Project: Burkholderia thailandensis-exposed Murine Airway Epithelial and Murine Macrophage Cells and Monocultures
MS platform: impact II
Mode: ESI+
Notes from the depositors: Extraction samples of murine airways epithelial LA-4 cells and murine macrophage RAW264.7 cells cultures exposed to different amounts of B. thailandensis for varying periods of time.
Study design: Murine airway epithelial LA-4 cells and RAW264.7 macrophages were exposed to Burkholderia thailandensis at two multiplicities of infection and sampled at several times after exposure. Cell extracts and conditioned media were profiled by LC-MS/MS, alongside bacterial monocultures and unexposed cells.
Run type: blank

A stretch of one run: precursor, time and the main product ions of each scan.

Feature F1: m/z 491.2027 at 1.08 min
ms2 = [(491.2023,22.5),(482.1973,7.5),(307.1505,11.3),(289.1401,15.5),(271.1293,10.0),(217.0644,14.2),(176.0712,19.0),(162.0769,17.6),(160.0431,100.0),(114.0377,15.5)]

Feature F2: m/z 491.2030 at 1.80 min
ms2 = [(491.2016,21.3),(482.1978,7.7),(307.1505,10.2),(289.1400,16.1),(271.1291,10.9),(217.0644,15.4),(176.0710,19.4),(162.0766,17.8),(160.0429,100.0),(114.0378,17.2)]

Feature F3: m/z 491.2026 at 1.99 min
ms2 = [(491.2023,22.6),(335.1071,7.0),(307.1497,9.6),(289.1397,15.3),(271.1291,10.3),(217.0648,16.1),(176.0710,20.0),(162.0770,16.0),(160.0430,100.0),(114.0375,15.1)]

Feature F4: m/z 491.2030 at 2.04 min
ms2 = [(491.2019,23.2),(307.1501,11.4),(289.1399,17.9),(271.1296,11.4),(217.0647,14.7),(176.0710,21.2),(162.0763,15.6),(160.0430,100.0),(144.0659,7.1),(114.0378,13.6)]

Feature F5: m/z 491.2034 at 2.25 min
ms2 = [(491.2020,27.2),(482.1981,7.1),(307.1507,9.0),(289.1394,15.4),(271.1302,8.0),(217.0649,12.1),(176.0710,19.4),(162.0768,18.5),(160.0430,100.0),(114.0376,13.4)]

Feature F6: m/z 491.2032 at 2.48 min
ms2 = [(491.2018,27.4),(307.1508,10.6),(289.1393,14.3),(271.1286,10.2),(217.0644,15.3),(176.0712,19.0),(162.0770,18.1),(160.0432,100.0),(144.0659,8.3),(114.0378,15.4)]

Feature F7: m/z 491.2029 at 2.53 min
ms2 = [(491.2026,24.8),(307.1498,9.7),(289.1396,17.9),(271.1291,9.4),(217.0650,10.7),(176.0711,17.8),(162.0763,19.6),(160.0432,100.0),(144.0660,7.9),(114.0377,17.5)]

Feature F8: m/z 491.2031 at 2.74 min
ms2 = [(491.2013,29.0),(307.1504,11.1),(289.1396,16.5),(271.1288,10.0),(217.0646,16.5),(176.0712,21.1),(162.0764,17.5),(160.0431,100.0),(144.0661,10.0),(114.0376,15.3)]

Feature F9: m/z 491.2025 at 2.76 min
ms2 = [(491.2010,25.3),(482.1966,5.7),(289.1391,15.3),(271.1303,11.0),(217.0644,14.9),(176.0708,20.8),(162.0766,15.8),(160.0430,100.0),(144.0658,5.9),(114.0375,16.3)]

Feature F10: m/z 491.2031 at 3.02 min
ms2 = [(491.2006,24.7),(307.1501,9.6),(289.1396,16.1),(271.1297,9.2),(217.0644,14.3),(176.0707,19.2),(162.0766,16.1),(160.0431,100.0),(144.0660,7.5),(114.0376,16.5)]

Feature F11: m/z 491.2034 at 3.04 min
ms2 = [(491.2021,27.4),(482.1949,6.8),(307.1512,8.7),(289.1398,13.1),(271.1286,8.1),(217.0650,13.8),(176.0711,19.7),(162.0761,17.1),(160.0432,100.0),(114.0376,14.1)]

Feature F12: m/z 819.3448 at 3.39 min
ms2 = [(819.3427,100.0),(335.1064,18.1),(307.1517,9.1),(289.1399,25.0),(217.0648,9.1),(193.0971,17.4),(176.0712,47.9),(163.1080,77.4),(162.0764,45.8),(160.0428,42.8)]

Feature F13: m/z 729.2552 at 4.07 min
ms2 = [(377.1454,100.0),(375.0984,9.1),(331.1092,4.4),(253.1308,11.4),(243.0885,14.6)]

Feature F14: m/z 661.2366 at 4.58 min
ms2 = [(353.1169,24.4),(309.1268,100.0),(177.1029,6.9),(174.0587,42.1),(128.0533,9.6)]

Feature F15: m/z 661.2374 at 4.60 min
ms2 = [(353.1173,23.9),(309.1271,100.0),(177.1028,7.6),(174.0589,43.1),(160.0430,13.3),(128.0531,10.4)]

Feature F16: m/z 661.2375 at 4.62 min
ms2 = [(353.1165,23.8),(309.1268,100.0),(263.1216,8.7),(177.1027,7.0),(174.0587,44.5),(136.0760,4.6),(128.0533,11.0)]

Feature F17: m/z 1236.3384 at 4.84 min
ms2 = [(707.2254,2.6),(705.2241,13.8),(353.1167,100.0),(309.1273,11.5),(160.0431,8.4)]

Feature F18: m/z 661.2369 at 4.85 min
ms2 = [(353.1165,16.9),(309.1268,100.0),(263.1218,7.3),(177.1025,7.4),(174.0585,36.5),(160.0430,8.4),(136.0758,3.9),(128.0531,9.4)]

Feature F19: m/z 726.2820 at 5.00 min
ms2 = [(375.0983,17.7),(353.1166,100.0),(309.1266,44.5),(263.1212,8.4),(253.1313,16.6),(177.1030,10.0),(174.0587,45.6),(160.0431,50.4),(128.0534,11.1),(116.0711,19.5)]

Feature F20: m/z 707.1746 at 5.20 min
ms2 = [(354.1200,19.7),(353.1170,100.0),(335.1062,5.6),(309.1271,49.5),(263.1212,8.3),(217.0647,8.6),(177.1030,8.6),(174.0587,47.7),(160.0431,62.5),(128.0532,12.5)]

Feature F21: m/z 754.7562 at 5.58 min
ms2 = [(577.2250,29.7),(355.0640,100.0),(335.1057,9.9),(217.0644,5.5),(176.0714,10.4),(160.0432,41.9)]

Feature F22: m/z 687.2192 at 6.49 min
ms2 = [(687.2150,3.8),(355.0641,16.3),(353.1169,35.9),(335.1061,33.8),(309.1276,9.7),(217.0649,10.5),(176.0712,50.4),(160.0432,100.0),(128.0532,4.6),(114.0378,5.5)]

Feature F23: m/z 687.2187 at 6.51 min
ms2 = [(687.2148,4.2),(355.0648,14.4),(353.1168,32.9),(335.1064,33.4),(309.1277,9.1),(217.0647,10.9),(176.0710,52.7),(174.0589,14.2),(160.0432,100.0),(114.0374,5.7)]

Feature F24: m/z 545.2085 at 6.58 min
ms2 = [(353.1165,100.0),(217.0652,10.0),(177.1029,10.6),(174.0585,50.3),(160.0432,50.2),(128.0532,21.9),(114.0377,4.4),(91.0543,4.6)]

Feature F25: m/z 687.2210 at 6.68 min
ms2 = [(355.0637,5.2),(353.1171,22.4),(352.1327,3.7),(335.1062,48.5),(309.1278,5.8),(217.0651,7.0),(176.0710,62.6),(174.0592,9.1),(160.0431,100.0),(114.0378,4.8)]

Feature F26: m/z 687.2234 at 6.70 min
ms2 = [(355.0648,5.1),(353.1171,22.5),(335.1065,55.2),(309.1276,5.3),(217.0646,7.2),(189.0700,3.7),(176.0711,64.5),(174.0591,7.3),(160.0432,100.0),(114.0379,4.2)]

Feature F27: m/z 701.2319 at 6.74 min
ms2 = [(367.1322,100.0),(335.1063,20.1),(232.0644,4.0),(220.0432,9.6),(217.0648,23.0),(208.0970,9.1),(176.0712,4.8),(160.0431,71.2),(116.0710,4.0),(90.0557,7.9)]

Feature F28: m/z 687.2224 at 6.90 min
ms2 = [(357.0883,4.8),(353.1169,34.0),(335.1063,55.9),(309.1277,7.9),(217.0647,9.8),(176.0710,60.3),(174.0587,11.9),(160.0430,100.0),(128.0534,3.9),(114.0378,4.6)]

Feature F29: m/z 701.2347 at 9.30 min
ms2 = [(701.2293,23.2),(542.1934,22.8),(367.1320,96.5),(335.1073,22.0),(220.0431,26.5),(217.0645,58.8),(203.0835,12.6),(186.0592,16.0),(160.0430,100.0),(114.0378,12.3)]

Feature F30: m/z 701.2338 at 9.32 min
ms2 = [(701.2311,25.7),(542.1948,24.3),(367.1321,100.0),(335.1074,24.6),(220.0430,29.7),(217.0643,51.0),(203.0838,14.0),(176.0711,17.5),(160.0429,100.0),(114.0378,14.0)]

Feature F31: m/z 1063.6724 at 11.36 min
ms2 = [(1063.6693,80.1),(544.3395,48.3),(526.3295,3.6),(520.3394,55.8),(502.3278,4.2),(258.1104,2.9),(184.0733,100.0),(104.1073,64.3)]

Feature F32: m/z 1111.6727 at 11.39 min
ms2 = [(1111.6689,80.1),(568.3389,61.4),(550.3295,4.2),(544.3391,69.2),(526.3290,5.0),(258.1100,2.6),(185.0765,5.1),(184.0733,100.0),(104.1072,72.3)]

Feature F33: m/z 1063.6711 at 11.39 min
ms2 = [(1063.6680,86.5),(544.3393,50.5),(526.3287,4.3),(520.3392,54.6),(502.3292,3.6),(258.1102,3.2),(184.0734,100.0),(104.1073,74.1)]

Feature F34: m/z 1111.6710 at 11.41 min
ms2 = [(1111.6697,88.7),(568.3393,63.4),(550.3293,4.6),(544.3393,72.3),(526.3289,5.2),(258.1104,3.4),(184.0733,100.0),(104.1073,77.7)]

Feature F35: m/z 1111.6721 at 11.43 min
ms2 = [(1111.6696,88.2),(568.3392,59.0),(550.3286,4.8),(544.3395,65.6),(526.3287,4.9),(258.1101,3.1),(184.0734,100.0),(104.1073,82.5)]

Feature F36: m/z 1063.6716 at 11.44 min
ms2 = [(1063.6696,86.5),(544.3394,52.8),(526.3266,3.3),(520.3394,58.3),(184.0733,100.0),(104.1074,75.9)]

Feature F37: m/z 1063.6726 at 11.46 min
ms2 = [(1063.6699,82.8),(544.3392,50.9),(520.3394,52.4),(502.3295,4.4),(184.0736,100.0),(104.1073,72.6)]

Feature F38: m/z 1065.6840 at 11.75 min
ms2 = [(1065.6877,88.8),(570.3558,52.4),(552.3464,4.3),(496.3405,73.8),(478.3308,5.8),(258.1108,2.9),(184.0737,100.0),(104.1074,76.2)]

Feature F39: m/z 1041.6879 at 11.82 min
ms2 = [(1041.6847,87.1),(546.3545,54.0),(528.3436,4.2),(496.3385,71.1),(478.3274,5.4),(258.1106,3.2),(184.0730,100.0),(104.1071,71.8)]

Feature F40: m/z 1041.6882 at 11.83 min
ms2 = [(1041.6843,90.2),(546.3547,51.6),(528.3448,3.8),(496.3391,68.3),(478.3287,5.5),(184.0732,100.0),(104.1072,76.1)]

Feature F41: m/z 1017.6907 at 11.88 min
ms2 = [(1017.6866,34.9),(522.3552,6.6),(496.3400,21.2),(185.0765,5.5),(184.0735,100.0),(104.1074,14.0)]

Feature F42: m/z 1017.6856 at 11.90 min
ms2 = [(1017.6875,30.2),(522.3563,6.3),(496.3405,17.8),(185.0774,5.2),(184.0737,100.0),(104.1074,14.2)]

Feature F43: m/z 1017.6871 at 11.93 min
ms2 = [(1017.6869,33.5),(522.3553,6.9),(496.3405,18.9),(184.0736,100.0),(104.1073,15.3)]

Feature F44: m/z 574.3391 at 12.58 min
ms2 = [(572.3697,3.4),(279.1594,38.6),(205.0863,35.5),(149.0237,100.0)]

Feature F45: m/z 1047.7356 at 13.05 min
ms2 = [(1047.7314,60.4),(524.3700,100.0),(506.3603,7.0),(184.0729,62.5),(104.1069,44.1)]

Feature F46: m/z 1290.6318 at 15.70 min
ms2 = [(1290.6292,18.8),(1273.6035,9.8),(974.9562,2.9),(659.2890,3.9),(654.3319,34.6),(637.3052,100.0),(581.2427,11.5)]

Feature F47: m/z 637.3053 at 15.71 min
ms2 = [(637.3033,97.8),(581.2415,31.8),(525.1798,26.8),(469.1171,10.8),(393.0855,68.8),(337.0229,100.0),(239.0465,15.7),(163.0155,6.2),(147.1166,29.2),(83.0496,7.5)]

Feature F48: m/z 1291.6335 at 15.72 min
ms2 = [(1273.6017,9.8),(974.9564,4.1),(659.2856,5.5),(654.3298,37.0),(637.3044,100.0),(581.2429,11.7)]

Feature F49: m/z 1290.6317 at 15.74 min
ms2 = [(1290.6283,33.6),(1273.6023,7.3),(974.9547,3.1),(659.2865,5.4),(654.3307,24.5),(637.3039,100.0)]

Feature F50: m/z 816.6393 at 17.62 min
ms2 = [(816.6409,67.2),(184.0735,100.0),(89.0606,27.4),(71.0855,4.7)]

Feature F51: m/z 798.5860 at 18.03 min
ms2 = [(413.2671,31.8),(391.2850,33.3),(279.1602,7.3),(184.0743,44.9),(167.0347,22.8),(149.0240,100.0),(113.1337,13.0),(71.0860,2.6)]

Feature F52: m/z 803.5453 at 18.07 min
ms2 = [(413.2659,100.0),(184.0735,57.0),(86.0968,3.1)]

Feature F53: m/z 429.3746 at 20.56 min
ms2 = [(429.3728,35.5),(177.0912,10.3),(165.0916,100.0),(85.1023,3.3)]

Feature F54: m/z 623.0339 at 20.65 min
ms2 = [(558.0165,36.8),(540.0068,100.0),(477.9901,69.1),(455.9880,42.0),(415.9726,31.2),(413.9774,36.7),(393.9718,61.6),(351.9613,27.5),(331.9537,40.5),(289.9442,24.5)]

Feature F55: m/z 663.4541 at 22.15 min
ms2 = [(663.4523,100.0),(607.3906,20.2),(551.3289,13.7),(495.2662,95.9),(439.2037,63.1),(383.1423,21.0),(327.0802,3.2),(121.0140,4.0)]

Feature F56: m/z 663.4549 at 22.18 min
ms2 = [(663.4524,91.7),(607.3898,19.9),(551.3287,14.9),(495.2661,100.0),(439.2034,65.5),(383.1412,21.7),(327.0776,3.7),(121.0143,2.5)]

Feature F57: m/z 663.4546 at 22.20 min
ms2 = [(663.4524,70.9),(607.3904,17.2),(551.3285,14.1),(495.2656,100.0),(439.2034,70.2),(383.1405,22.8),(363.1720,3.0),(327.0794,3.8),(307.1093,2.8)]

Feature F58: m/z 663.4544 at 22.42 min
ms2 = [(663.4518,100.0),(607.3900,21.0),(551.3287,15.6),(495.2658,98.5),(439.2029,70.9),(383.1406,22.8),(327.0787,3.5),(121.0143,3.2)]

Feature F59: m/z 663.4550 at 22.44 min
ms2 = [(663.4513,76.3),(607.3892,17.9),(551.3285,13.1),(495.2660,100.0),(439.2033,71.2),(383.1404,24.0),(327.0793,3.1),(121.0137,3.9)]
